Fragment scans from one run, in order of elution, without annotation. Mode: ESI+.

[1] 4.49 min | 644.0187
{"m_z": [156.961, 187.024, 223.093, 225.038, 237.012, 271.003, 311.859, 369.386, 385.041, 385.263, 401.032, 413.203, 427.813, 537.001, 537.939, 597.727, 623.566, 641.504], "ab": [0.67, 0.77, 0.72, 0.95, 0.67, 0.72, 0.67, 0.69, 0.82, 0.69, 0.67, 0.67, 0.64, 0.74, 0.95, 0.97, 1.00, 0.64]}

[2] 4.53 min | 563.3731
{"m_z": [110.068, 125.058, 149.008, 195.909, 244.937, 257.018, 262.968, 274.060, 300.876, 372.937, 380.017, 395.139, 395.192, 435.832, 500.611, 516.826, 536.621, 563.371], "ab": [0.07, 0.06, 0.06, 0.06, 0.07, 0.07, 0.06, 0.07, 0.06, 0.07, 0.07, 0.06, 0.06, 0.09, 0.06, 0.06, 0.07, 1.00]}

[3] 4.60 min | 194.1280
{"m_z": [125.989, 134.094, 135.042, 136.045, 143.059, 156.042, 158.020, 160.091, 167.947, 170.955, 178.994, 181.090, 183.088, 185.026, 188.924, 190.987], "ab": [0.23, 0.18, 1.00, 0.25, 0.24, 0.32, 0.26, 0.43, 0.23, 0.27, 0.38, 0.34, 0.34, 0.27, 0.30, 0.20]}

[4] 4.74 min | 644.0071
{"m_z": [95.085, 188.965, 195.030, 277.015, 293.869, 355.933, 363.200, 369.032, 400.090, 415.979, 430.076, 453.979, 464.972, 502.568, 536.985, 549.041, 559.419, 644.011], "ab": [0.08, 0.08, 0.07, 0.07, 0.07, 0.07, 0.08, 0.12, 0.08, 0.07, 0.07, 0.07, 0.10, 0.07, 0.07, 0.09, 0.08, 1.00]}

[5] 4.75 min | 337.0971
{"m_z": [155.116, 202.067, 209.062, 212.085, 230.910, 264.910, 266.944, 270.872, 277.089, 294.013, 295.138, 299.045, 310.880, 317.114, 331.220, 332.204], "ab": [0.52, 0.77, 0.39, 0.75, 0.54, 0.36, 0.59, 0.43, 0.29, 0.39, 0.43, 0.64, 0.36, 0.41, 1.00, 0.48]}

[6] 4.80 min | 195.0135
{"m_z": [98.978, 135.042, 143.996, 146.994, 149.004, 149.066, 153.000, 154.963, 167.018, 170.110, 171.934, 172.983, 191.996], "ab": [0.66, 0.49, 0.46, 0.61, 0.46, 0.49, 0.85, 0.39, 0.59, 1.00, 0.54, 0.49, 0.95]}

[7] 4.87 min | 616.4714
{"m_z": [167.998, 212.915, 245.929, 246.917, 247.931, 269.938, 274.933, 285.950, 289.946, 292.920, 329.958, 331.953, 349.968, 351.957, 393.972, 475.992, 477.987, 540.004], "ab": [0.35, 0.31, 0.50, 0.45, 0.75, 0.41, 0.48, 0.33, 0.52, 0.36, 0.73, 0.63, 0.34, 0.52, 0.53, 0.49, 0.60, 1.00]}

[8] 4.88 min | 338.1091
{"m_z": [96.027, 97.996, 101.950, 146.991, 186.995, 217.990, 218.929, 230.163, 234.908, 237.007, 262.935, 271.952, 288.948, 313.203, 324.287, 325.035, 331.224, 338.110], "ab": [0.48, 0.60, 0.31, 0.38, 0.75, 0.48, 0.35, 0.37, 0.52, 0.68, 0.42, 0.72, 0.37, 0.32, 0.35, 0.43, 0.94, 1.00]}

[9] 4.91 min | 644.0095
{"m_z": [188.080, 294.089, 305.003, 327.956, 346.691, 356.937, 405.869, 433.054, 474.515, 494.900, 501.517, 526.347, 566.794, 588.893, 598.482, 620.030, 623.488, 644.012], "ab": [0.06, 0.06, 0.07, 0.07, 0.07, 0.08, 0.09, 0.08, 0.08, 0.10, 0.09, 0.06, 0.07, 0.09, 0.09, 0.09, 0.08, 1.00]}

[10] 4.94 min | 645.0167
{"m_z": [179.987, 206.998, 245.033, 295.123, 299.254, 302.852, 317.062, 329.051, 340.885, 362.029, 369.160, 393.022, 441.348, 468.776, 501.946, 533.880, 538.733, 622.013], "ab": [0.83, 0.68, 0.80, 0.78, 0.73, 0.80, 0.59, 0.80, 0.59, 0.63, 0.78, 0.59, 1.00, 0.71, 0.61, 0.63, 0.68, 0.90]}

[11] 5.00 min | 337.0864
{"m_z": [131.001, 136.917, 175.030, 177.114, 182.077, 185.048, 192.886, 220.966, 222.026, 241.072, 245.108, 249.075, 261.040, 272.998, 277.060, 290.170, 294.901, 330.926], "ab": [0.52, 0.52, 0.46, 0.54, 0.48, 0.44, 0.42, 0.64, 0.44, 0.46, 0.46, 0.50, 0.50, 0.44, 0.48, 0.72, 0.44, 1.00]}

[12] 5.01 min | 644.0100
{"m_z": [193.052, 205.006, 273.856, 274.908, 286.998, 367.076, 375.034, 376.015, 430.959, 442.911, 461.252, 486.900, 544.584, 581.996, 600.989, 602.009, 640.997, 644.014], "ab": [0.07, 0.06, 0.09, 0.07, 0.06, 0.06, 0.08, 0.06, 0.06, 0.06, 0.13, 0.07, 0.07, 0.06, 0.09, 0.07, 0.12, 1.00]}

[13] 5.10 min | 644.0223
{"m_z": [175.853, 204.971, 209.978, 240.796, 272.994, 285.911, 317.065, 350.425, 393.995, 460.961, 464.100, 495.135, 495.851, 562.947, 596.459, 622.006, 624.329, 641.511], "ab": [1.00, 0.53, 0.69, 0.55, 0.76, 0.53, 0.55, 0.53, 0.57, 0.53, 0.59, 0.76, 0.59, 0.71, 0.57, 0.65, 0.53, 0.69]}

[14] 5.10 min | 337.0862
{"m_z": [123.077, 147.043, 169.017, 192.886, 211.033, 219.912, 243.841, 252.090, 253.933, 263.113, 265.051, 267.955, 270.977, 289.918, 294.005, 305.029, 306.042, 331.225], "ab": [0.53, 0.55, 0.79, 0.53, 0.50, 0.55, 0.47, 0.84, 0.53, 0.50, 0.68, 0.66, 0.58, 1.00, 0.55, 0.71, 0.53, 1.00]}

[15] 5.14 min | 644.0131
{"m_z": [133.096, 217.138, 274.100, 306.915, 326.865, 348.962, 382.064, 386.989, 390.704, 459.516, 530.849, 542.198, 556.986, 557.040, 563.000, 599.524, 619.009, 644.016], "ab": [0.08, 0.07, 0.09, 0.08, 0.08, 0.09, 0.09, 0.08, 0.08, 0.09, 0.09, 0.07, 0.10, 0.10, 0.08, 0.07, 0.07, 1.00]}

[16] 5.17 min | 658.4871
{"m_z": [99.081, 115.074, 117.090, 175.132, 232.989, 261.122, 349.261, 360.052, 364.813, 407.296, 411.211, 430.854, 459.424, 477.189, 524.890, 575.119, 579.314, 595.769], "ab": [0.13, 0.13, 1.00, 0.66, 0.10, 0.11, 0.09, 0.11, 0.09, 0.14, 0.15, 0.10, 0.09, 0.09, 0.10, 0.09, 0.10, 0.09]}

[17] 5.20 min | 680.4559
{"m_z": [136.005, 142.120, 313.001, 318.806, 332.997, 349.145, 400.893, 443.011, 507.696, 538.482, 538.520, 544.229, 574.785, 583.019, 586.033, 639.429, 655.575, 680.464], "ab": [0.23, 0.19, 0.17, 0.24, 0.18, 0.19, 0.17, 0.19, 0.17, 0.25, 0.32, 0.22, 0.21, 0.25, 0.18, 0.24, 0.24, 1.00]}

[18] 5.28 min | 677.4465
{"m_z": [282.953, 291.026, 302.978, 349.201, 396.836, 407.052, 415.913, 457.490, 497.162, 538.534, 570.000, 574.415, 587.023, 604.338, 611.980, 634.243, 636.975, 677.447], "ab": [0.10, 0.09, 0.11, 0.09, 0.08, 0.09, 0.09, 0.09, 0.09, 0.17, 0.10, 0.11, 0.09, 0.10, 0.09, 0.12, 0.12, 1.00]}

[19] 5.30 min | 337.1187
{"m_z": [99.990, 145.921, 149.013, 149.056, 171.035, 188.929, 199.001, 201.011, 234.931, 258.928, 292.981, 295.284, 296.894, 314.940, 315.392, 319.249, 330.882, 331.213], "ab": [0.58, 0.50, 0.83, 0.80, 0.80, 0.50, 0.70, 0.65, 0.50, 0.80, 0.58, 0.92, 0.55, 0.50, 0.55, 0.67, 0.55, 1.00]}

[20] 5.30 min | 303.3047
{"m_z": [90.977, 106.048, 121.027, 173.049, 187.013, 210.973, 212.057, 221.969, 243.024, 249.043, 267.919, 270.950, 283.288, 284.290, 285.027, 298.908, 300.024, 303.303], "ab": [0.16, 0.16, 0.16, 0.16, 0.18, 0.28, 0.14, 0.19, 0.16, 0.14, 0.22, 0.14, 0.18, 0.24, 0.20, 0.16, 0.39, 1.00]}

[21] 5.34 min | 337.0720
{"m_z": [121.064, 152.036, 169.159, 173.009, 214.997, 222.927, 256.884, 275.109, 287.983, 303.106, 308.122, 313.086, 315.901, 330.923, 331.216, 333.998, 335.188, 335.219], "ab": [0.34, 0.38, 0.53, 0.40, 0.45, 0.55, 0.57, 0.40, 0.74, 1.00, 0.47, 0.49, 0.57, 0.53, 0.36, 0.38, 0.34, 0.47]}

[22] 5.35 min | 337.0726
{"m_z": [99.988, 166.065, 166.999, 167.012, 192.023, 219.042, 265.133, 276.864, 294.890, 312.909, 313.204, 325.024, 332.217, 335.194, 335.230], "ab": [0.49, 0.49, 0.49, 0.66, 0.57, 0.71, 0.66, 0.60, 0.54, 0.71, 1.00, 0.57, 0.60, 0.66, 0.89]}

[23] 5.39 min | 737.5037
{"m_z": [150.998, 181.058, 184.072, 337.080, 381.462, 426.669, 466.439, 538.080, 574.752, 607.977, 623.666, 644.011, 669.147, 673.971, 681.787, 708.973, 734.587, 737.502], "ab": [0.04, 0.03, 0.18, 0.04, 0.04, 0.03, 0.05, 0.04, 0.04, 0.05, 0.03, 0.15, 0.04, 0.04, 0.04, 0.03, 0.04, 1.00]}

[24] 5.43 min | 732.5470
{"m_z": [137.088, 175.133, 184.074, 202.078, 264.935, 371.800, 395.980, 461.323, 489.048, 515.176, 527.122, 528.997, 530.566, 622.016, 632.986, 730.346, 731.022, 732.548], "ab": [0.23, 0.22, 1.00, 0.36, 0.23, 0.29, 0.22, 0.22, 0.24, 0.22, 0.27, 0.27, 0.26, 0.27, 0.25, 0.27, 0.33, 0.42]}

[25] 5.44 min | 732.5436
{"m_z": [135.081, 138.052, 175.138, 184.072, 246.948, 276.072, 289.355, 292.951, 320.977, 377.895, 392.292, 401.805, 408.107, 488.003, 495.180, 622.041, 677.749, 730.548], "ab": [0.29, 0.42, 0.32, 1.00, 0.30, 0.28, 0.29, 0.32, 0.34, 0.36, 0.44, 0.38, 0.33, 0.31, 0.31, 0.29, 0.29, 0.36]}

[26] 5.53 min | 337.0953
{"m_z": [105.072, 138.054, 141.039, 151.986, 191.022, 225.087, 229.867, 234.929, 266.864, 270.108, 281.957, 283.309, 283.917, 286.869, 293.197, 294.927, 315.875, 331.898], "ab": [0.64, 0.67, 0.53, 0.86, 0.64, 0.61, 0.56, 0.86, 0.56, 0.89, 0.78, 1.00, 0.92, 0.92, 0.78, 0.58, 0.61, 0.81]}

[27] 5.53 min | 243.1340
{"m_z": [134.026, 143.105, 152.043, 176.892, 179.993, 205.160, 207.001, 220.000, 225.029, 226.099, 243.133], "ab": [0.09, 0.08, 0.11, 0.09, 0.08, 0.06, 0.07, 0.08, 0.05, 0.09, 1.00]}

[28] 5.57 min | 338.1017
{"m_z": [125.094, 131.004, 141.082, 158.037, 171.086, 184.065, 228.093, 228.909, 228.980, 234.145, 281.072, 284.979, 313.136, 314.988, 317.199, 331.165, 331.214], "ab": [0.70, 1.00, 0.73, 0.70, 0.70, 0.49, 0.62, 0.84, 0.65, 0.73, 0.57, 0.49, 0.57, 0.49, 0.46, 0.57, 0.54]}

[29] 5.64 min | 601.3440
{"m_z": [201.029, 207.000, 213.075, 253.038, 280.938, 291.079, 308.718, 312.282, 339.018, 341.302, 342.312, 359.057, 376.941, 421.277, 447.013, 552.014, 574.941, 583.323], "ab": [0.08, 0.10, 0.08, 0.08, 0.11, 0.09, 0.12, 0.08, 0.08, 1.00, 0.15, 0.14, 0.11, 0.12, 0.11, 0.12, 0.08, 0.28]}

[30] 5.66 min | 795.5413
{"m_z": [83.087, 184.072, 289.927, 350.138, 382.098, 447.237, 476.792, 494.255, 511.910, 533.165, 538.513, 539.530, 563.018, 637.131, 699.969, 750.471, 763.411, 795.547], "ab": [0.04, 0.06, 0.04, 0.04, 0.05, 0.04, 0.04, 0.04, 0.05, 0.04, 0.13, 0.07, 0.04, 0.04, 0.05, 0.05, 0.04, 1.00]}

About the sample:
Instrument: impact
Method: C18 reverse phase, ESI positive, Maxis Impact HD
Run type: blank
Dataset: Malawi Legume Study
MassIVE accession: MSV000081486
